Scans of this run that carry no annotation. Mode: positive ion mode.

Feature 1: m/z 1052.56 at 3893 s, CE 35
[735.334,100]; [887.475,43]
[806.345,36]; [491.338,15]
[570.344,14]; [788.533,10]
[1034.580,7]; [425.295,5]
[326.191,4]; [869.477,4]
[717.488,3]; [473.338,3]
[1024.670,3]; [735.936,3]
[845.716,2]; [534.471,2]
[572.201,2]; [528.551,2]

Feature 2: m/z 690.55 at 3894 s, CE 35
[549.566,100]; [480.421,39]
[443.078,37]; [603.204,28]
[625.616,22]; [467.115,15]
[292.890,12]; [289.017,8]
[427.682,6]

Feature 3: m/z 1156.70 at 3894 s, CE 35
[1088.501,100]; [1084.737,37]
[682.309,25]; [731.439,24]
[1083.668,9]; [904.200,9]
[1043.559,8]; [818.669,7]
[896.340,6]

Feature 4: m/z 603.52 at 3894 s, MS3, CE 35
[529.730,100]; [265.463,75]
[339.105,37]; [293.412,29]
[321.342,15]; [350.788,11]

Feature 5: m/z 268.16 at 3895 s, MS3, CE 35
[212.134,100]; [252.180,6]

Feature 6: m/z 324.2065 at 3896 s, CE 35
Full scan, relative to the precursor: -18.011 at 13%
[268.176,100]; [212.047,3]

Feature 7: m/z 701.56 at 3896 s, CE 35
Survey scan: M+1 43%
[364.385,100]; [683.139,47]
[365.258,21]; [639.184,16]
[568.393,14]; [686.844,12]
[684.386,12]; [666.940,11]
[569.954,10]; [337.345,10]
[445.019,9]; [662.952,5]
[431.178,5]; [647.326,5]
[264.304,5]; [553.190,5]
[665.096,5]; [534.885,4]
[560.506,4]; [385.385,3]
[542.748,3]; [648.075,3]

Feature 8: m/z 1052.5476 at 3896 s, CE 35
[735.456,100]; [887.587,41]
[1019.854,22]; [1034.455,18]
[806.468,13]; [491.411,10]
[1015.512,10]; [570.779,8]
[542.214,7]; [936.337,5]
[1035.537,5]; [788.243,4]
[809.229,4]; [825.322,4]
[865.823,4]; [816.635,3]
[471.236,3]; [570.144,3]
[344.188,3]; [869.491,3]
[633.166,2]; [592.154,2]

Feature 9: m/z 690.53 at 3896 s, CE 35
[549.594,100]; [655.800,20]
[357.129,7]; [672.286,6]
[638.869,5]; [586.042,4]
[509.256,4]; [599.074,3]
[663.977,3]; [631.373,3]
[250.071,2]

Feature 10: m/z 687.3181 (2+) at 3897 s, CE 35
[568.200,100]; [806.507,94]
[350.421,56]; [668.674,53]
[1208.359,37]; [469.136,32]
[905.693,30]; [735.380,27]
[803.756,25]; [604.840,21]
[596.340,18]; [517.918,16]
[678.547,15]; [673.809,14]
[639.211,14]; [659.073,12]
[788.691,12]; [740.780,12]
[491.460,12]; [527.201,12]
[588.751,11]; [489.411,11]

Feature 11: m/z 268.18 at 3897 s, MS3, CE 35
[212.102,100]; [252.167,7]

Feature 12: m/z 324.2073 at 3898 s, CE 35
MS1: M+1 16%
[268.159,100]; [212.117,2]

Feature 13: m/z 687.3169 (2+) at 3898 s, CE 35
[568.183,100]; [806.397,83]
[1208.325,51]; [350.301,45]
[905.355,40]; [469.137,39]
[735.344,34]; [639.115,33]
[604.719,23]; [668.861,20]
[790.446,16]; [669.591,15]
[351.347,14]; [740.285,14]
[854.029,13]; [633.429,11]
[641.224,10]; [659.862,9]
[599.487,7]; [788.409,7]
[672.898,7]; [279.057,6]

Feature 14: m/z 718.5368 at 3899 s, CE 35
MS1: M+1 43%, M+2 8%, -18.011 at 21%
[578.676,100]; [577.484,26]
[668.617,18]; [702.070,9]
[557.237,8]; [667.369,6]
[375.367,2]

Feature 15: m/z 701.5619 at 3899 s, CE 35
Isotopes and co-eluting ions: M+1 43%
[684.714,100]; [364.224,70]
[573.672,65]; [683.528,22]
[657.621,20]

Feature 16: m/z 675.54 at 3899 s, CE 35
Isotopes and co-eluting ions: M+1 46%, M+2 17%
[657.236,100]; [543.706,47]
[565.990,46]; [626.960,36]
[631.131,36]; [587.691,34]
[327.363,18]; [515.031,16]
[321.375,16]; [659.670,15]
[552.703,15]; [589.835,15]
[594.434,13]; [658.144,9]
[577.700,8]; [546.278,8]
[582.794,8]; [628.428,6]

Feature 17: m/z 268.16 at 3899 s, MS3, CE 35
[212.028,100]; [252.180,6]

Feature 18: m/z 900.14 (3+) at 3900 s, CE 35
[1893.899,100]; [1982.978,75]
[1954.272,63]; [1891.918,21]
[1985.326,11]; [1988.264,10]
[1932.595,10]; [1928.869,9]
[735.184,8]; [607.230,8]
[1971.298,7]; [1915.552,7]
[1039.567,7]; [1976.406,5]
[1035.583,5]; [1800.059,5]
[1356.622,5]; [1940.376,5]
[1045.970,4]; [1862.421,4]
[1970.335,3]; [737.596,3]

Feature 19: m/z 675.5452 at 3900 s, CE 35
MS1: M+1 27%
[666.503,100]; [279.835,72]
[633.049,42]; [657.000,40]
[665.696,36]; [637.262,35]
[298.201,26]

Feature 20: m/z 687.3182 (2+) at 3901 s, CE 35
[806.398,100]; [568.178,65]
[1208.279,53]; [350.345,43]
[639.112,37]; [604.803,29]
[735.492,25]; [669.474,20]
[905.492,19]; [337.340,18]
[469.283,15]; [740.403,12]
[491.587,11]; [764.090,11]
[868.066,9]; [783.822,9]
[882.502,7]; [559.633,7]
[294.313,7]; [225.025,6]
[953.573,6]; [343.277,6]

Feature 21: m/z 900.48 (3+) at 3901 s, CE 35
[1999.007,100]; [1996.365,86]
[1918.577,82]; [1880.135,80]
[1800.115,63]; [1986.372,45]
[1981.456,37]; [1915.168,37]
[1888.882,36]; [1931.789,34]
[1987.736,33]; [806.248,31]
[1889.874,30]; [1992.547,29]
[607.417,26]; [1978.496,25]
[1835.569,23]; [735.355,23]
[1681.996,22]; [946.664,17]
[1995.141,17]; [844.907,17]

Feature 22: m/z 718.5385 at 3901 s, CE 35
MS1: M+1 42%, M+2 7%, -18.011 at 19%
[578.573,100]; [577.537,84]
[684.202,3]; [573.079,2]
[701.178,2]; [656.846,2]

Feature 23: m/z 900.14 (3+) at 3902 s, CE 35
[1969.683,100]; [1933.937,87]
[1876.347,85]; [1985.917,76]
[1956.869,76]; [1949.962,60]
[1952.278,54]; [1736.600,51]
[1967.509,48]; [1944.535,42]
[1045.855,36]; [1993.124,26]
[1970.302,26]; [607.395,22]
[1914.379,19]; [1976.513,16]
[1994.328,16]; [1872.226,16]
[1929.859,16]; [963.307,15]
[1745.446,15]; [844.722,14]

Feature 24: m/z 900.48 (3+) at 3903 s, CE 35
[1974.003,100]; [1967.093,82]
[1968.390,78]; [1952.060,57]
[1930.410,56]; [1937.760,56]
[1982.612,55]; [607.195,54]
[1285.652,39]; [1045.891,38]
[1955.768,36]; [1983.339,34]
[1894.307,30]; [1988.154,27]
[1966.343,24]; [806.374,21]
[1963.334,21]; [1980.802,20]
[1964.665,20]; [1356.717,19]
[1929.563,18]; [1928.428,18]

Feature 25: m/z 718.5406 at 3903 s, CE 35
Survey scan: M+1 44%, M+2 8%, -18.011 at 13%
[577.533,100]; [578.525,88]
[710.259,6]; [547.637,3]
[701.903,2]

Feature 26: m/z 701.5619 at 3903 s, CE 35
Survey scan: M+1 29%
[364.274,100]; [365.392,83]
[683.308,47]; [338.329,20]
[672.895,20]; [657.789,17]
[665.057,17]; [585.342,17]
[571.300,13]; [619.089,13]
[573.271,12]; [437.538,12]
[605.345,11]; [337.284,7]
[570.426,7]; [355.785,7]
[651.915,6]; [684.244,6]
[610.853,5]; [433.415,5]
[630.169,5]; [639.704,5]

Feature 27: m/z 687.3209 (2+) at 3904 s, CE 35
[568.205,100]; [806.390,85]
[1208.383,52]; [604.709,46]
[905.440,44]; [638.903,40]
[735.300,39]; [807.381,37]
[469.079,30]; [569.276,21]
[882.646,17]; [605.769,16]
[1209.349,15]; [883.470,14]
[640.090,13]; [641.380,13]
[906.645,12]; [953.586,11]
[492.425,10]; [491.323,10]
[915.187,9]; [351.396,8]

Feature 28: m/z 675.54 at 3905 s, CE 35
[661.115,100]; [657.287,66]
[573.641,49]; [589.798,39]
[254.318,30]; [429.722,26]
[549.926,22]; [389.429,21]
[539.528,18]; [543.783,16]
[265.042,15]; [363.341,15]
[587.498,13]; [502.529,13]
[400.696,13]; [503.482,11]
[401.357,11]; [408.985,9]
[425.261,8]

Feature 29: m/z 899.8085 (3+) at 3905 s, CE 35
[1949.604,100]; [1993.595,81]
[1966.096,67]; [1988.225,57]
[1979.305,55]; [1999.011,50]
[1886.358,37]; [1972.964,36]
[1995.124,32]; [607.237,21]
[1957.785,20]; [1952.655,19]
[1941.998,17]; [1916.744,16]
[1944.941,16]; [1937.884,15]
[1906.559,13]; [1356.689,12]
[1905.786,12]; [963.617,12]
[1799.667,12]; [806.225,10]

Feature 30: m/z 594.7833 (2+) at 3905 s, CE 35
[1023.518,100]; [735.269,39]
[512.319,39]; [454.270,21]
[806.529,19]; [491.409,17]
[1022.887,15]; [383.204,14]
[698.333,14]; [355.169,10]
[924.318,8]; [521.344,7]
[548.738,7]; [571.922,7]
[580.102,6]; [586.070,6]
[711.562,6]; [1024.497,5]
[545.627,5]; [699.358,5]
[795.205,5]; [540.524,5]

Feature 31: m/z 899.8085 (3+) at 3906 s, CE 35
[1978.418,100]; [1976.160,99]
[1971.547,72]; [607.161,25]
[1974.529,23]; [1947.601,20]
[1979.497,18]; [1927.366,18]
[1967.342,17]; [1977.274,17]
[1969.634,16]; [1990.318,16]
[735.480,16]; [1871.470,14]
[1986.869,12]; [1992.997,11]
[1923.338,10]; [1970.909,10]
[1356.657,9]; [1983.260,7]
[1948.725,7]; [1104.809,6]

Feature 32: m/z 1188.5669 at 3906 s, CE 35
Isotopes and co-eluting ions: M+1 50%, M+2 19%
[1072.717,100]; [984.146,74]
[1145.174,47]; [1014.341,40]
[1096.189,35]; [1065.154,29]
[969.887,22]; [865.950,21]
[1042.594,19]; [646.639,16]
[389.753,15]; [753.604,13]
[630.108,10]; [1185.523,10]
[636.500,6]; [621.411,6]

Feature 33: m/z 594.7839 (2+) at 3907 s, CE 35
[1023.422,100]; [512.146,61]
[454.037,30]; [735.470,27]
[698.232,17]; [806.443,16]
[652.098,14]; [924.373,13]
[383.039,12]; [491.320,8]
[576.424,6]; [669.993,5]
[654.678,5]; [355.176,5]
[571.744,4]; [570.189,4]
[574.555,4]; [394.539,4]
[471.286,4]; [717.413,4]
[503.155,3]; [641.143,3]

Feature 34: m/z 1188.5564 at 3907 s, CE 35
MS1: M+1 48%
[1025.875,100]; [1095.090,63]
[1133.853,51]; [1041.596,40]
[1124.656,39]; [647.910,37]
[721.863,32]; [1092.892,29]
[1112.731,23]; [1171.274,21]
[1170.523,20]; [749.768,19]
[535.711,17]; [1035.542,13]
[1152.862,12]; [831.467,11]
[328.705,8]; [1136.297,8]
[1151.713,7]

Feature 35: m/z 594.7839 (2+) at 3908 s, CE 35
[1023.253,100]; [512.370,84]
[1024.368,58]; [454.124,41]
[698.186,38]; [735.391,32]
[491.328,25]; [806.436,25]
[383.147,23]; [924.403,21]
[736.428,20]; [570.321,10]
[498.216,9]; [807.585,9]
[455.147,8]; [471.246,8]
[717.454,7]; [355.294,6]
[503.808,6]; [551.015,5]
[571.789,4]; [699.072,4]

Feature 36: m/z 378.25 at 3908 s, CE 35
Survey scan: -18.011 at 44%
[361.047,100]; [360.184,79]
[263.304,40]; [342.832,36]
[200.037,28]; [355.741,28]
[321.299,24]; [112.988,24]
[164.855,21]; [335.962,20]
[139.153,19]; [194.914,19]
[370.329,18]; [328.930,15]
[165.962,15]; [307.307,14]
[171.202,13]; [207.181,12]
[295.183,11]; [138.108,11]
[140.900,10]; [154.969,10]

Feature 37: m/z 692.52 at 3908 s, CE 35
[551.423,100]; [631.846,13]
[295.334,6]; [675.259,6]
[671.371,5]; [516.134,4]
[639.541,3]; [552.415,3]
[656.104,2]

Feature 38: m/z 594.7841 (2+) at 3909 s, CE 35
[1023.347,100]; [512.208,45]
[735.437,37]; [491.410,24]
[454.120,23]; [698.368,18]
[806.516,18]; [924.458,14]
[498.137,11]; [571.847,8]
[383.046,8]; [570.424,5]
[494.929,5]; [355.253,4]
[771.950,4]; [630.513,4]
[453.427,3]; [585.989,3]
[1005.103,2]; [265.013,2]
[503.139,2]; [576.694,2]

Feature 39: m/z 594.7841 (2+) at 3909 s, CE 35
[1023.296,100]; [698.233,50]
[454.130,48]; [1024.286,46]
[512.215,46]; [512.966,39]
[735.392,34]; [806.334,25]
[383.001,24]; [924.104,20]
[585.720,16]; [570.369,14]
[491.570,13]; [490.969,9]
[577.626,9]; [736.343,8]
[699.436,8]; [256.111,7]
[571.368,7]; [743.125,7]
[807.390,5]; [455.210,5]

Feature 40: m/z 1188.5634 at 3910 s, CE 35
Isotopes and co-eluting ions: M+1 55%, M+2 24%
[1151.410,100]; [735.672,63]
[790.747,52]; [1073.428,46]
[1005.019,41]; [786.671,38]
[1061.937,28]

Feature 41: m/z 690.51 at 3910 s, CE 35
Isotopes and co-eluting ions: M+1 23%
[549.560,100]; [681.903,29]
[583.094,21]; [544.391,19]
[672.623,15]; [603.391,13]
[617.053,12]; [286.209,10]
[345.260,9]; [569.120,6]

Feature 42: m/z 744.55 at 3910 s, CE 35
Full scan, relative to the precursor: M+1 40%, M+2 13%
[604.745,100]; [604.111,69]
[727.468,7]; [599.395,4]
[709.067,3]; [689.533,3]
[658.613,3]; [515.503,3]
[584.204,3]; [595.407,2]
[663.703,2]

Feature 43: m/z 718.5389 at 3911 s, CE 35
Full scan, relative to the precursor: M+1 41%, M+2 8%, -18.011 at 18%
[577.537,100]

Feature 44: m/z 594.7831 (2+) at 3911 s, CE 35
[1023.319,100]; [1024.294,79]
[512.424,63]; [454.103,44]
[735.482,40]; [806.464,30]
[698.227,28]; [491.536,17]
[570.219,17]; [383.030,17]
[669.661,9]; [498.262,8]
[571.528,8]; [752.514,8]
[471.318,7]; [736.440,7]
[807.682,6]; [490.844,6]
[826.817,5]; [641.457,5]
[924.265,5]; [717.428,4]

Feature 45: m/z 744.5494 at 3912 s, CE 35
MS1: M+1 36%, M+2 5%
[604.627,100]; [603.604,18]
[727.056,5]; [660.219,4]
[612.957,4]; [541.155,4]
[523.055,3]; [462.377,3]
[709.589,2]; [280.964,2]

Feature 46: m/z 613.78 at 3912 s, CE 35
[482.075,100]; [578.396,35]
[540.301,27]; [517.573,22]
[490.765,18]; [515.402,18]
[596.352,15]; [492.547,14]
[605.458,13]; [548.094,13]
[546.155,12]; [542.188,11]
[318.097,11]; [551.518,9]
[559.324,9]; [412.817,9]
[592.442,9]; [511.726,5]
[555.309,5]; [595.572,5]
[421.020,4]; [396.869,3]

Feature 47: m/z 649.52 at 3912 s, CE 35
[633.504,100]; [184.070,93]
[631.469,68]; [566.067,46]
[341.009,32]; [634.843,29]
[361.008,26]; [490.310,22]
[509.703,16]; [477.104,14]
[587.421,13]; [581.962,13]
[463.770,9]; [503.128,9]

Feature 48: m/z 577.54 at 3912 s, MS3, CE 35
[265.321,100]; [293.585,16]
[247.169,16]; [239.064,12]
[503.035,12]; [521.188,12]
[266.467,12]; [323.092,12]
[183.101,9]; [503.844,7]
[285.266,6]; [297.597,6]
[321.242,6]; [339.662,5]

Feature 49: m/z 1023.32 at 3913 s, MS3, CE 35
[325.712,100]; [875.432,93]
[454.179,87]; [896.688,81]
[1005.580,79]; [707.917,79]
[969.854,51]; [551.225,50]
[489.885,48]; [837.305,46]
[682.931,43]; [570.434,41]
[779.264,41]; [923.975,39]
[878.559,35]; [776.959,31]

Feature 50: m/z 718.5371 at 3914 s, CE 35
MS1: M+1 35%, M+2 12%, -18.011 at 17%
[577.643,100]; [576.857,18]
[674.157,4]; [638.714,2]

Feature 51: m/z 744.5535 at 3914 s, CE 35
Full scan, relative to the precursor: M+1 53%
[603.627,100]; [657.444,3]

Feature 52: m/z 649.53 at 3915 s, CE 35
[184.148,100]; [631.628,99]
[477.460,86]; [577.818,70]
[262.222,59]; [630.986,59]
[541.428,52]; [640.164,52]
[444.027,47]; [613.437,43]
[632.688,39]; [316.151,39]
[614.127,37]; [552.449,33]
[450.062,31]; [487.374,25]
[403.380,22]; [417.902,22]
[620.447,22]; [606.248,21]
[623.242,21]; [567.121,20]

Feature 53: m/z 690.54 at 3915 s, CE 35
[549.586,100]; [673.064,15]
[653.538,12]; [520.249,5]
[647.012,4]; [679.293,4]
[674.905,4]; [243.814,4]
[630.931,3]; [657.499,3]
[659.176,2]

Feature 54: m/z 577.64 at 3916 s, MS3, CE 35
[265.310,100]; [247.442,39]
[503.689,27]; [321.246,17]
[163.476,9]; [263.575,9]
[528.332,8]; [220.189,6]
[215.169,4]; [313.548,4]
[214.400,3]; [239.064,3]

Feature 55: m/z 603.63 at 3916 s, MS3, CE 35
[265.389,100]; [321.448,34]
[287.387,30]; [247.320,24]
[339.582,23]; [223.267,10]
[475.992,9]; [514.262,3]
[192.419,3]

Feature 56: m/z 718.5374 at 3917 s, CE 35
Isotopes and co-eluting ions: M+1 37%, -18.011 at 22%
[577.524,100]; [641.423,3]

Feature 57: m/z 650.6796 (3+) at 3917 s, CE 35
[1925.710,100]; [852.850,70]
[817.283,67]; [1929.625,45]
[569.258,19]; [818.255,16]
[1906.969,15]; [1855.815,14]
[545.406,11]; [1934.463,10]
[1861.438,9]; [768.912,6]
[1896.399,6]; [1911.426,6]
[1938.566,6]; [1857.430,5]
[1801.747,5]; [247.214,4]
[1950.799,4]; [1931.411,4]
[553.046,4]; [1753.323,4]

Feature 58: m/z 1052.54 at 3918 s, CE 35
[735.416,100]; [887.509,59]
[491.504,23]; [570.384,21]
[806.310,20]; [869.548,13]
[743.447,8]; [1034.480,7]
[1016.529,6]; [562.407,5]
[643.354,5]; [453.889,4]
[641.424,4]; [974.394,4]
[788.575,4]; [905.608,4]
[986.647,3]; [992.236,2]
[740.550,2]; [631.471,2]
[717.672,2]

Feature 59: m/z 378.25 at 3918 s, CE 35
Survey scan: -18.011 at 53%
[360.820,100]; [172.961,82]
[321.086,39]; [211.060,31]
[339.904,29]; [146.889,23]
[144.916,23]; [329.297,22]
[112.879,22]; [315.228,19]
[348.213,17]; [309.293,17]
[165.158,14]; [335.199,13]
[224.938,10]; [183.113,9]
[198.913,5]

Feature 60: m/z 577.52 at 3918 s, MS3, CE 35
[265.328,100]; [236.995,81]
[250.646,26]; [340.258,15]
[249.168,15]

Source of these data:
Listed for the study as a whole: food metagenome, blank sample
MS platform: LTQ-FT (Thermo Fisher Scientific)
This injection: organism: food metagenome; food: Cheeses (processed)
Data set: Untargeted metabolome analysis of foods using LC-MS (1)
